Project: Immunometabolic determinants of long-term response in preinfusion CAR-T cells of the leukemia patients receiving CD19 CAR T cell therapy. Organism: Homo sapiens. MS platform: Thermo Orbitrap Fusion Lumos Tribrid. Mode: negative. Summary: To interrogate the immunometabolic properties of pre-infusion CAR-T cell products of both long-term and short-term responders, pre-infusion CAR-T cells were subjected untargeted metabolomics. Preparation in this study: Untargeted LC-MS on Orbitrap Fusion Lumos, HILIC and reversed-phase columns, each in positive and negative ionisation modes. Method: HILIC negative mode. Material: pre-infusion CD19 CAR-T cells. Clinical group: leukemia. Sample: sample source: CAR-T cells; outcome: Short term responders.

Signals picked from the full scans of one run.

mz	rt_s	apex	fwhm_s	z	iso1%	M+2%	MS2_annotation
263.9496	310	5.4e5	4	1	10	32
245.0930	310	3.4e5	4	1	13	-
153.8686	310	2.9e5	4	-	-	-
197.8083	311	1.3e6	3	1	2	45
195.8112	311	1.0e6	3	1	3	-
92.9280	311	6.0e5	3	-	-	-
94.9251	311	4.0e5	4	-	-	-
162.8424	311	3.6e5	5	-	-	-
162.8392	311	8.0e5	7	1	6	46
160.8421	312	8.7e5	7	-	-	-
117.0194	314	4.2e5	8	-	-	-
121.0445	319	6.2e5	8	-	-	-
117.0194	321	7.1e5	7	-	-	-
128.0354	321	4.3e5	9	-	-	-
267.0734	327	9.6e5	10	1	10	-
119.0350	332	3.4e5	3	-	-	-
116.0354	333	3.4e5	36	1	6	-
131.0351	333	3.1e5	3	-	-	-	Glutaric acid, C5H8O4 [M-H]-
70.9461	334	3.6e5	28	-	-	-
72.9431	334	3.0e5	27	-	-	-
87.0088	335	3.5e5	47	-	-	-
119.0351	335	3.5e5	7	-	-	-
131.0351	336	3.1e5	9	1	6	-	Glutaric acid, C5H8O4 [M-H]-
88.0041	337	1.4e6	22	-	-	-
121.0445	337	1.3e6	10	1	4	1
75.0088	337	1.3e6	56	-	-	-
206.1013	337	6.2e5	7	1	10	-
102.0198	337	4.1e5	26	-	-	-	C3H4NO3-
151.0709	337	1.3e6	18	-	-	-
129.0194	337	3.4e5	29	-	-	-
112.9993	339	9.0e5	51	-	-	-
128.0354	339	8.8e5	17	-	-	-	C5H6NO3-
208.9344	340	7.7e5	9	-	-	-
210.9314	340	3.5e5	6	-	-	-
134.8947	343	3.6e6	5	-	-	-
92.9281	343	1.2e6	5	-	-	-
136.8918	343	1.2e6	5	-	-	-
135.8948	343	4.2e5	5	1	5	29
94.9251	343	8.7e5	5	-	-	-
197.8083	343	8.4e5	5	1	3	47
195.8112	343	6.8e5	5	-	-	-
153.8687	343	4.0e5	5	-	-	-
89.0245	344	1.2e6	26	-	-	-	C3H5O3-
135.9451	344	2.9e5	20	-	-	-
257.8191	344	9.2e5	6	-	-	-
255.8221	344	9.0e5	6	-	-	-
263.9497	345	4.8e5	6	1	12	33
223.0289	346	3.5e5	7	1	5	106
119.0170	347	7.7e5	17	1	4	3
89.0244	348	3.4e6	19	1	3	4
72.9931	348	3.1e5	60	-	-	-
119.0350	349	4.7e5	10	-	-	-
208.9343	349	1.8e6	5	-	-	-
210.9314	349	7.2e5	5	-	-	-
286.9119	349	5.0e5	5	-	-	-
117.0194	351	1.2e6	49	-	-	-
255.8221	352	5.2e5	4	-	-	-
257.8191	352	5.0e5	4	-	-	-
116.9286	354	8.4e5	37	-	-	-
128.0353	360	3.2e5	4	-	-	-
287.9941	364	2.7e6	14	1	14	2
223.0335	364	6.2e5	10	1	8	30
119.0170	364	5.6e5	2	-	-	-
353.1393	364	4.6e5	7	1	17	-
128.0354	364	3.0e5	2	-	-	-
165.0750	364	2.6e7	9	1	9	-
247.0780	364	1.5e6	10	1	11	-
148.0486	364	1.1e6	9	1	9	-
164.0718	364	4.2e5	9	-	-	-
89.0244	365	1.9e6	12	-	-	-
202.0897	365	4.0e5	3	-	-	-
119.0170	366	5.7e5	12	-	-	-
88.0040	366	5.6e5	14	-	-	-
119.0350	368	5.8e5	21	-	-	-
112.9993	369	5.2e5	13	-	-	-
141.0170	371	3.7e6	3	-	-	-
172.9578	371	9.2e5	17	-	-	-
232.9246	371	7.9e5	25	-	-	-
128.0354	371	3.6e5	13	-	-	-	C5H6NO3-
146.9660	375	9.9e5	13	-	-	-
196.9946	375	3.0e5	10	-	-	-
119.0349	376	5.3e5	6	-	-	-
225.0295	377	7.5e5	3	1	6	-
309.0422	378	1.9e6	4	1	7	2
206.0218	378	1.0e6	5	1	5	-
203.0473	378	4.2e5	6	-	-	-
287.0601	378	1.2e6	4	1	8	-
453.0762	378	3.4e5	4	1	12	-
121.0444	379	1.0e8	6	1	5	1
265.0781	379	3.9e6	4	1	9	2
102.0277	379	2.1e6	6	1	5	-
120.0385	379	1.9e6	6	-	-	-
75.0089	379	7.8e5	7	-	-	-
201.9982	379	4.2e5	7	-	-	-
86.0514	379	4.1e5	2	-	-	-
119.0322	379	3.6e5	5	-	-	-
119.0172	379	3.4e5	3	-	-	-
317.0865	381	1.6e6	4	1	5	-
339.0684	381	1.3e6	5	1	5	-
290.0038	381	3.4e5	7	1	14	-
483.1026	381	3.3e5	4	1	12	-
77.0546	381	1.0e7	5	-	-	-
106.0777	381	3.3e6	5	-	-	-
88.0671	381	2.7e6	3	-	-	-
295.1044	381	1.8e6	4	1	5	-
121.0484	381	1.3e6	6	-	-	-
121.0410	381	4.8e5	3	-	-	-
202.0878	381	3.8e5	9	-	-	-
151.0707	382	6.0e7	4	1	0	1
150.0676	382	2.6e6	5	-	-	-
347.1128	382	1.6e6	4	-	-	-
86.0514	382	7.7e5	3	-	-	-
325.1308	382	7.4e5	4	-	-	-
202.0900	382	6.3e5	6	-	-	-
112.9993	382	4.2e5	4	-	-	-
202.0932	382	3.3e5	6	-	-	-
513.1286	382	2.8e5	4	-	-	-
173.0527	382	3.2e6	6	-	-	-
369.0946	382	1.7e6	5	-	-	-
123.0487	382	6.5e5	2	-	-	-
217.0483	384	2.3e6	9	-	-	-
219.0453	384	6.8e5	8	1	7	-
119.0171	384	4.5e5	2	-	-	-
255.0558	384	8.3e5	5	1	3	-
186.0772	385	3.4e6	10	1	8	1	C8H12NO4-
119.0352	385	4.6e5	9	-	-	-
244.0674	385	3.2e5	10	-	-	-
141.0170	386	9.1e6	10	1	5	1
85.0044	386	7.0e5	9	-	-	-
223.0199	386	3.7e5	6	1	9	-
119.0170	387	4.9e5	4	-	-	-
268.0802	387	4.9e5	6	1	11	-
305.0231	387	3.1e5	5	1	9	-
232.9247	388	6.0e5	7	-	-	-
146.9660	388	5.7e5	5	-	-	-
208.9344	388	4.3e5	6	-	-	-
116.9286	388	3.7e5	6	-	-	-
128.0354	388	3.1e5	3	-	-	-
172.9579	389	8.5e5	8	-	-	-
88.0040	389	4.7e5	8	-	-	-
196.9947	391	3.0e5	8	-	-	-
181.0718	391	5.0e6	3	1	6	1	C6H14O6 [M-H]-
119.0171	391	5.5e5	4	-	-	-
252.9521	393	3.9e5	5	-	-	-
336.9711	393	3.6e5	8	-	-	-
434.9481	393	2.8e5	8	1	13	18
119.0350	393	5.4e5	9	-	-	-
202.0643	393	4.8e5	6	-	-	-
156.9908	394	5.5e7	5	1	4	7
352.9447	394	4.7e6	5	1	8	20
450.9219	394	2.5e6	5	1	11	27
254.9677	394	2.2e6	5	1	6	13
646.8769	394	6.4e5	5	1	16	46
132.9464	394	6.3e5	6	-	-	-
142.9752	394	5.8e5	5	1	4	8
548.8992	394	1.1e6	5	1	13	34
221.0306	397	5.5e5	3	-	-	-
119.0350	397	4.8e5	3	-	-	-
75.0088	401	1.2e6	4	-	-	-
121.0447	402	1.2e6	2	-	-	-
146.9660	405	8.6e5	16	-	-	-
112.9856	406	1.7e6	19	1	2	-
134.0473	406	9.5e5	36	-	-	-	Adenine, C5H5N5 [M-H]-
88.0040	406	5.6e5	21	-	-	-
208.9343	406	4.1e5	14	-	-	-
112.9993	407	5.1e5	25	-	-	-
128.0354	409	4.5e5	27	-	-	-	C5H6NO3-
111.0200	409	2.9e5	29	-	-	-
287.9941	410	2.2e6	11	1	13	2
75.0087	410	1.4e6	9	-	-	-
154.9474	410	3.6e5	17	-	-	-
172.9579	410	1.7e6	16	-	-	-
117.0194	410	1.3e6	17	1	4	44
206.1245	410	1.0e6	6	1	9	-
119.0350	410	6.7e5	17	-	-	-
155.0018	410	4.9e5	19	1	3	-
171.0663	410	3.8e5	3	1	9	-
124.1219	411	1.0e7	5	1	6	1
244.0673	411	3.3e5	6	1	6	-
181.0718	411	2.3e6	8	1	7	1
131.0350	411	1.5e6	3	1	5	-
186.0772	412	1.7e6	16	1	9	-	C8H12NO4-
217.0482	412	1.2e6	7	1	6	30
112.9993	412	4.6e5	5	-	-	-
103.0037	412	5.3e5	3	1	9	-
232.9246	413	6.9e5	16	-	-	-
85.0043	413	5.7e5	4	-	-	-
124.0074	414	2.8e6	3	1	2	5	C2H7NO3S [M-H]-
196.9947	414	4.3e5	21	-	-	-
206.0097	414	3.2e5	7	-	-	-
221.0306	415	1.1e6	2	-	-	-
119.0170	415	1.1e6	5	1	4	-
202.0895	415	6.3e5	2	-	-	-
116.9724	416	1.3e6	2	-	-	-
119.0350	416	5.8e5	9	-	-	-
202.0892	418	5.2e6	5	-	-	-
141.0106	418	2.0e6	8	-	-	-
202.1025	418	1.4e6	7	-	-	-
362.9819	418	1.2e6	6	-	-	-
201.6807	418	7.1e5	4	-	-	-
127.9966	418	6.5e5	8	-	-	-
178.2900	418	5.0e5	2	-	-	-
141.0307	418	4.6e5	8	-	-	-
385.0116	418	3.7e5	3	-	-	-
303.0075	418	3.5e5	9	-	-	-
127.0013	419	3.8e6	9	1	5	-
116.9725	419	2.2e6	6	-	-	-
225.0245	419	6.9e5	8	-	-	-
209.0037	419	6.2e5	8	-	-	-
619.0207	419	6.2e5	7	-	-	-
444.9851	419	6.1e5	7	-	-	-
157.0118	419	3.4e5	7	-	-	-
282.9754	419	3.2e5	8	-	-	-
199.0233	419	2.9e5	9	-	-	-
202.0644	419	6.4e6	6	-	-	-
201.9986	419	1.9e6	7	-	-	-
291.0075	419	1.9e6	8	-	-	-
202.0994	419	1.6e6	7	-	-	-
202.4758	419	1.4e6	4	-	-	-
280.9786	419	7.5e5	8	-	-	-
118.9695	419	7.2e5	7	-	-	-
201.0713	419	7.2e5	7	-	-	-
141.2470	419	4.0e5	4	-	-	-
608.9924	419	3.6e5	5	-	-	-
124.0016	419	3.4e5	7	-	-	-
797.0436	420	5.6e6	7	1	24	5
202.0961	420	3.2e6	6	-	-	-
201.6850	420	1.9e6	4	-	-	-
202.1056	420	9.8e5	5	-	-	-
537.0172	420	7.3e5	7	-	-	-
89.8136	420	5.6e5	7	-	-	-
756.0438	420	3.6e5	5	-	-	-
141.0169	420	3.8e8	8	1	5	1
305.0230	420	1.2e8	7	1	9	2
387.0261	420	1.1e8	7	1	11	2
469.0291	420	6.3e7	7	1	13	3
223.0199	420	6.2e7	8	1	6	-
551.0327	420	4.2e7	7	1	16	3
633.0364	420	2.6e7	7	1	19	5
715.0400	420	1.7e7	7	1	22	6
202.0931	420	4.5e6	7	-	-	-
202.0581	420	2.3e6	8	-	-	-
373.0107	420	1.8e6	7	1	12	-
201.3523	420	9.5e5	5	-	-	-
455.0139	420	9.4e5	7	1	13	-
202.8091	420	8.8e5	5	-	-	-
202.1213	420	8.5e5	5	-	-	-
701.0241	420	4.5e5	5	-	-	-
526.9881	420	3.9e5	8	-	-	-
70.3393	420	3.2e5	3	-	-	-
364.9784	421	3.7e5	7	-	-	-
140.7868	422	4.2e5	7	-	-	-
202.4724	422	8.5e5	4	-	-	-
141.0085	422	7.1e5	8	-	-	-
178.2925	423	6.1e5	4	-	-	-
89.0244	425	3.3e5	6	-	-	-
119.0350	426	6.2e5	106	-	-	-
202.4759	426	4.1e5	4	-	-	-
134.0473	428	8.8e5	7	-	-	-	Adenine, C5H5N5 [M-H]-
202.0549	428	3.5e5	3	-	-	-
117.0193	428	6.3e5	2	-	-	-
221.0041	429	3.7e5	8	-	-	-
121.0444	429	7.8e5	3	1	3	-
194.9889	429	3.3e5	12	-	-	-
225.0293	429	3.2e5	3	-	-	-
221.0305	430	1.2e6	7	-	-	-
117.0193	430	6.0e5	3	-	-	-
119.0170	430	1.2e6	13	-	-	-
143.9913	430	4.4e5	14	-	-	-
179.0381	431	5.2e5	16	-	-	-	C6H11O4S-
483.1005	432	4.0e5	15	1	19	-
75.0087	433	6.4e5	16	-	-	-
565.1039	433	2.9e5	10	1	18	-
319.0943	433	3.2e6	16	1	10	4
151.0707	433	1.0e6	4	-	-	-
401.0974	433	5.2e5	14	-	-	-
173.0526	433	4.0e5	3	-	-	-
255.0556	433	3.0e5	4	-	-	-
127.0013	436	4.3e5	6	-	-	-
85.0043	437	6.0e5	6	-	-	-
85.0043	441	5.7e5	5	-	-	-
237.0912	442	2.8e7	5	1	8	4
497.1719	442	4.8e5	4	1	18	7
322.0689	443	7.7e5	14	1	8	4
146.9659	446	7.7e5	30	-	-	-
85.0043	448	5.9e5	22	-	-	-
202.0899	451	3.1e5	3	-	-	-
117.0193	452	1.2e6	11	-	-	-	C4H5O4-
202.0897	460	3.3e5	6	-	-	-
75.0089	465	5.9e5	4	-	-	-
124.1219	465	3.0e5	3	-	-	-
155.0017	467	7.5e5	39	-	-	-
193.0653	468	3.3e5	4	1	8	-
124.1219	469	3.2e5	2	-	-	-
118.0510	473	3.4e5	3	1	7	-
89.0244	474	5.0e5	49	-	-	-	C3H5O3-
245.0429	475	3.5e5	12	1	7	-	C6H14O8P-
202.0643	475	4.9e5	13	-	-	-
401.1298	476	1.7e6	8	1	16	3
112.9856	476	1.5e6	95	1	3	-
404.1043	476	1.5e6	7	1	12	3
287.9941	476	6.6e5	80	1	15	-
483.1328	476	4.0e5	7	-	-	-
377.0852	476	2.4e6	8	1	13	29
119.0170	477	6.2e5	9	-	-	-
73.0295	477	2.9e5	6	-	-	-
341.1086	479	8.8e6	8	1	13	-
423.1120	479	5.9e5	8	1	17	4
202.0899	479	3.7e5	13	-	-	-
85.0043	481	5.7e5	13	-	-	-
347.0749	482	6.3e5	30	-	-	-
256.9609	488	1.0e6	67	-	-	-
334.9383	488	3.7e5	66	-	-	-
196.9946	489	8.4e5	76	-	-	-
119.0170	489	6.0e5	9	-	-	-
235.9534	491	3.0e5	67	-	-	-
85.0043	492	5.3e5	2	1	3	-
242.0797	492	5.6e5	8	1	7	-	C7H17NO6P-
316.1165	492	4.5e5	7	1	10	-	C10H23NO8P-
145.0618	494	1.8e6	6	1	5	-	C5H9N2O3-
119.0170	494	5.6e5	10	-	-	-
85.0043	494	5.0e5	4	-	-	-
117.0193	495	1.8e6	22	-	-	-	C4H5O4-
75.0087	495	8.5e5	61	1	3	-
73.0295	495	2.9e5	23	-	-	-
286.9118	495	5.0e5	62	-	-	-
94.9806	497	3.8e5	86	-	-	-
85.0043	498	5.3e5	7	-	-	-
104.0353	498	4.4e5	6	-	-	-	C3H6NO3-
112.9992	498	2.9e5	65	1	4	-
314.9278	499	5.4e5	75	-	-	-
131.0462	501	3.5e5	3	-	-	-
179.0560	502	5.3e6	5	1	7	1
239.0770	502	3.5e6	5	1	9	2	C8H15O8-
215.0325	502	1.4e6	5	1	6	33
161.0455	502	3.5e5	6	1	10	-
254.9608	503	4.4e5	80	-	-	-
131.0462	503	4.1e5	4	1	8	-
214.0483	504	2.6e6	7	1	6	-	C5H13NO6P-
85.0043	507	4.7e5	4	-	-	-
233.9241	507	5.5e5	62	-	-	-
234.9214	507	3.9e5	61	-	-	-
172.9578	508	3.8e6	67	-	-	-
232.9245	508	3.6e6	63	-	-	-
370.8685	508	4.1e5	61	-	-	-
292.9456	508	3.9e5	58	-	-	-
195.0511	508	3.6e5	15	-	-	-
292.8913	509	1.3e6	61	-	-	-
154.9474	509	9.1e5	68	-	-	-
310.9019	509	8.4e5	60	-	-	-
173.9574	509	3.6e5	66	-	-	-
85.0043	510	4.8e5	14	-	-	-
210.9313	510	4.7e5	61	-	-	-
208.9342	511	1.1e6	61	-	-	-
119.0170	511	5.5e5	13	-	-	-
133.0142	512	5.0e5	12	-	-	-	C4H5O5-
346.0555	512	6.8e6	6	1	10	2
428.0586	512	4.6e5	6	1	15	-
73.0295	512	2.8e5	13	-	-	-
112.9993	514	2.8e5	23	1	6	-
101.0244	515	4.6e5	8	1	6	-	C4H5O3-
155.0017	517	9.5e5	57	-	-	-
202.0899	517	3.2e5	13	-	-	-
111.0200	517	2.9e5	11	-	-	-
134.0472	518	9.8e5	98	-	-	-	Adenine, C5H5N5 [M-H]-
323.0284	518	2.6e6	5	1	9	2
119.0169	518	5.5e5	4	-	-	-
89.0244	521	6.0e5	141	-	-	-	C3H5O3-
168.0278	523	3.5e5	2	-	-	-	C5H7NNaO4-
146.0459	524	8.0e6	3	1	6	1
117.0193	524	2.1e6	7	1	4	23	C4H5O4-
347.0397	524	1.4e6	3	1	10	-	Inosine-5'-monophosphate, C10H13N4O8P [M-H]-
128.0354	524	9.1e5	3	1	6	-
133.0143	524	5.9e5	13	-	-	-	C4H5O5-
73.0295	524	3.0e5	2	-	-	-
174.9470	524	2.4e6	3	-	-	-
336.8872	524	6.7e5	3	-	-	-
234.9136	524	5.7e5	2	-	-	-
178.9727	524	5.2e5	3	-	-	-
252.9242	524	4.2e5	2	-	-	-
244.0227	524	3.9e5	3	-	-	-
78.9590	525	1.3e7	2	-	-	-
254.9132	525	3.9e6	18	-	-	-
216.9283	525	2.5e6	18	-	-	-
236.9027	525	1.5e6	18	-	-	-
198.9183	525	1.2e6	18	-	-	-
314.8801	525	8.2e5	2	-	-	-
111.0088	525	4.7e5	6	-	-	-
202.0611	525	4.3e5	7	-	-	-
394.8464	525	3.6e5	3	1	15	-
296.8695	525	3.3e5	3	-	-	-
202.0582	525	3.0e5	3	-	-	-
202.0644	525	6.8e5	6	-	-	-
138.9707	526	5.1e5	3	-	-	-
414.8461	526	3.9e6	8	1	4	2
334.8797	526	2.2e6	14	1	5	2
314.9054	526	2.1e6	17	-	-	-
412.8825	526	1.1e6	14	-	-	-
278.9496	526	7.8e5	12	-	-	-
316.8690	526	4.4e5	8	-	-	-
